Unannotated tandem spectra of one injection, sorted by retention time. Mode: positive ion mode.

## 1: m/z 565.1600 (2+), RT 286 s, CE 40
85.0287=46
109.0289=43
164.0229=45
170.9970=38
173.0290=39
182.0349=72
212.0450=58
216.3080=118
216.3352=90
219.0187=61
236.0440=194
242.0547=109
252.0580=100
261.0294=62
279.0403=46
300.9721=52
333.0835=999
333.5852=202

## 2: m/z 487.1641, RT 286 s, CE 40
85.0291=392
113.0216=176
127.0387=140
145.0493=301
162.0290=364
163.0605=160
169.0482=186
185.0424=265
201.0378=153
203.0531=296
245.0644=211
259.0787=248
300.9747=412
325.0896=322
331.0995=286
347.0950=999

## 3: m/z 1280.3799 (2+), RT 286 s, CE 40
178.2652=65
213.6711=270
213.6968=999
300.9749=301
309.3122=75
321.2690=68

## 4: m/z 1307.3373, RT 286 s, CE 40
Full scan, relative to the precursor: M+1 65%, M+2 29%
167.1171=377
170.0568=324
211.2143=295
220.7553=925
223.8760=316
234.9896=495
300.9603=511
681.1313=999
1068.7712=381

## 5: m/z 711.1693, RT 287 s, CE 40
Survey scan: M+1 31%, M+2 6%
98.9758=235
132.9585=222
158.9744=460
200.9859=200
201.0074=304
216.0691=942
219.0179=584
234.9902=999
237.0300=199
261.0278=385
277.0005=803
279.0396=495
300.9635=299
379.0323=264
387.0339=306
541.0840=219
549.0922=284
665.1570=571

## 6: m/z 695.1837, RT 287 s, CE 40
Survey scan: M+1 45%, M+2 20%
158.9965=45
162.1351=48
185.8356=51
201.0071=44
203.0396=40
219.0162=59
237.0265=40
261.0274=59
279.0379=56
300.9638=90
525.1093=62
695.1792=999

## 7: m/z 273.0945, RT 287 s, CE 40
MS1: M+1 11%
91.8977=9
111.0443=10
202.9121=34
258.9020=33
273.0948=999

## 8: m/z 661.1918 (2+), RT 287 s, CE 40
98.9759=95
139.0388=90
158.9964=112
171.0651=109
182.0339=80
219.0182=138
236.0444=128
242.0546=193
251.0497=93
263.0603=80
267.0640=156
279.0390=146
300.9711=204
333.0842=418
333.5854=90
348.0888=999
348.5906=163
661.1910=482

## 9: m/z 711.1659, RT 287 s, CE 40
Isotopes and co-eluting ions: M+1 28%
132.9577=177
158.9738=350
174.9691=160
198.9691=190
200.9858=166
210.9690=175
214.7762=999
216.9800=316
219.0178=241
234.9898=999
261.0290=150
277.0005=939
279.0384=240
379.0314=266
387.0352=285
525.1154=156
549.0897=244
665.1603=373

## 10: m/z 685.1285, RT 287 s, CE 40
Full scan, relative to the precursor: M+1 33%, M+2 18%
82.9055=213
162.9700=413
187.1236=254
203.7931=246
215.9364=527
216.1790=249
238.9859=999
280.9959=583
300.9497=473
300.9969=294
345.9986=827
361.0261=266
523.0752=786
587.7786=265
685.1262=265

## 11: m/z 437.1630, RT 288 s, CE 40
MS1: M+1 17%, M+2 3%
275.1099=25
437.1627=999

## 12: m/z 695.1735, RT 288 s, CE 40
98.9757=52
158.9978=29
201.0076=61
216.1543=301
219.0184=89
237.0278=40
261.0275=61
279.0390=71
300.9774=67
323.3210=30
385.8756=32
525.1118=75
633.6000=35
695.1786=999

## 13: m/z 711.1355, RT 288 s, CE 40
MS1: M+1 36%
98.9759=168
132.9581=203
158.9741=389
174.9693=153
201.0082=206
210.9698=202
216.9802=277
219.0178=310
234.9900=972
277.0011=999
300.9706=473
337.0226=225
379.0323=308
387.0378=298
439.0535=173
541.0844=193
549.0892=309
665.1611=309

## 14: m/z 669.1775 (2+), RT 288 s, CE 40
127.0389=181
139.0390=374
145.0500=287
158.9743=167
167.7966=161
170.0578=471
171.0655=535
217.0186=442
217.0435=999
234.9898=399
277.0009=517
288.4513=176
300.9689=402
440.9158=205
541.0878=203
594.7158=206
669.1674=682
681.1298=402

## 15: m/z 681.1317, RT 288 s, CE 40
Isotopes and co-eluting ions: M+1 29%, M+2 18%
132.9581=179
144.9583=131
158.9741=442
174.9698=117
186.9694=154
198.9687=167
200.9842=173
210.9695=141
216.9796=351
234.9900=999
277.0005=874
300.9702=159
337.0219=205
357.0233=127
379.0319=342
439.0558=139
519.0792=269
541.0822=147

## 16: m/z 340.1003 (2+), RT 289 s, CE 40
69.0341=152
81.0340=99
85.0291=335
97.0292=214
109.0284=111
127.0390=249
139.0392=232
140.0466=119
145.0495=173
171.0657=248
215.8069=174
215.8332=234
234.0663=170
234.9906=149
245.0516=112
259.0736=164
276.9987=173
340.1005=999

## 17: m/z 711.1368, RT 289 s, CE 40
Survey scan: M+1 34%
144.9584=203
158.9741=324
198.9689=163
200.9859=162
201.0078=152
210.9689=134
214.1073=999
214.1322=170
216.9799=305
219.0188=150
234.9903=799
277.0002=670
279.0393=209
300.9698=313
379.0319=271
387.0350=265
549.0887=273
665.1606=185

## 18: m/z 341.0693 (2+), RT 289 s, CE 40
69.0341=182
81.0340=112
85.0291=549
97.0289=283
109.0287=153
127.0390=195
131.0490=120
145.0497=152
162.1277=394
171.0656=117
180.1384=999
185.0580=109
218.3264=151
218.3522=144
234.9903=244
243.9776=131
260.0440=148
277.0014=275

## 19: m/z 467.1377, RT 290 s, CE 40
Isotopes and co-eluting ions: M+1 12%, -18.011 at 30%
51.9022=18
51.9049=27
136.0749=15
203.0528=149
213.9935=142
214.0198=51
300.9441=25
300.9835=26
335.0950=484
373.7680=15
467.1343=999

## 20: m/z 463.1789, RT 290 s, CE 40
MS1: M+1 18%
70.0660=6
217.8012=12
217.8271=27
287.1108=11
300.9654=13
301.1249=14
305.0866=6
305.7152=5
365.1075=17
463.1790=999

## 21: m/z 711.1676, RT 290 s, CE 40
158.9740=456
198.9702=201
200.9858=200
201.0081=166
210.9699=181
215.2277=919
216.9803=279
219.0178=325
234.9899=896
277.0010=999
279.0405=190
300.9429=179
300.9803=195
337.0226=246
379.0321=262
387.0351=209
549.0943=290
665.1579=349

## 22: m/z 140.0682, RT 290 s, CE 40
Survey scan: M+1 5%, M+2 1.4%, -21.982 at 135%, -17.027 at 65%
62.4517=969
96.5831=648
125.0232=999

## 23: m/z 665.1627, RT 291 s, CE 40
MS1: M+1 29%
73.9044=25
73.9093=22
98.9756=38
110.9755=15
143.0016=22
158.9968=37
194.1783=13
201.0079=44
217.7441=84
219.0179=86
237.0281=35
261.0284=47
279.0390=73
300.9541=31
321.0486=18
525.1115=57
665.1686=999

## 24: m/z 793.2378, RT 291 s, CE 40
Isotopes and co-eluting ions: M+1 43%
89.0425=90
215.9302=999
234.2343=102
300.9452=97
300.9776=213
471.2804=99
571.9359=106
793.2424=649

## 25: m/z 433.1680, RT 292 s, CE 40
70.0658=22
72.0814=10
76.0219=15
81.0342=11
84.0451=13
85.0288=14
99.0448=11
124.0397=26
127.0390=16
162.0227=11
207.1439=11
259.0796=20
271.1127=12
298.9911=12
300.9394=20
300.9778=29
433.1691=999

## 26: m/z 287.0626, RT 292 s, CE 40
81.0338=48
87.9775=999
111.0072=34
124.0391=69
125.0426=37
147.0441=38
153.0185=33
175.0388=62
203.0343=68
213.0553=34
216.1433=58
216.1699=92
222.0739=51

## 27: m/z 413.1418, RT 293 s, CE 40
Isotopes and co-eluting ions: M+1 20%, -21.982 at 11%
57.0340=15
70.0661=18
73.0287=17
85.0289=38
97.0291=24
109.0288=24
110.0711=21
112.9913=14
140.0476=30
219.0200=18
234.9914=20
236.0428=20
265.0322=16
287.0665=20
300.9713=41
301.1433=25
333.0843=27
413.1428=999

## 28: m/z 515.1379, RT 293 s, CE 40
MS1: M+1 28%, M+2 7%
55.8932=11
66.9381=11
84.0808=33
85.9098=12
153.9495=11
201.0383=12
203.0517=22
216.8634=110
259.0769=26
300.9468=20
300.9792=21
347.0948=367
347.9153=14
348.0918=17
484.1165=15
515.1351=999

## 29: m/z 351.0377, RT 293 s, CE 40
132.9586=85
144.9577=74
158.9742=251
160.9904=96
203.0009=79
215.1679=101
215.2076=100
216.9803=202
218.8694=131
234.9903=999
235.0166=65
235.9922=56
238.9999=73
253.0014=64
261.0060=232
300.9667=70
305.0319=563
307.0107=237

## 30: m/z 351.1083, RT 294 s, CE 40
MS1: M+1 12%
132.9583=19
144.9581=16
158.9739=56
160.9904=20
203.0008=30
215.0006=15
216.9797=47
218.8690=36
234.9901=258
235.0162=14
249.0074=13
253.0019=19
261.0048=57
300.9569=19
305.0310=130
307.0113=65
336.8937=13
351.1086=999

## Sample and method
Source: Triticum aestivum
Mass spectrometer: Thermo Q Exactive HF-X Orbitrap
Material: grain
Extract: 80% methanol
Method: positive polarity, C18
Strain: Zhengmai 7698
Sample: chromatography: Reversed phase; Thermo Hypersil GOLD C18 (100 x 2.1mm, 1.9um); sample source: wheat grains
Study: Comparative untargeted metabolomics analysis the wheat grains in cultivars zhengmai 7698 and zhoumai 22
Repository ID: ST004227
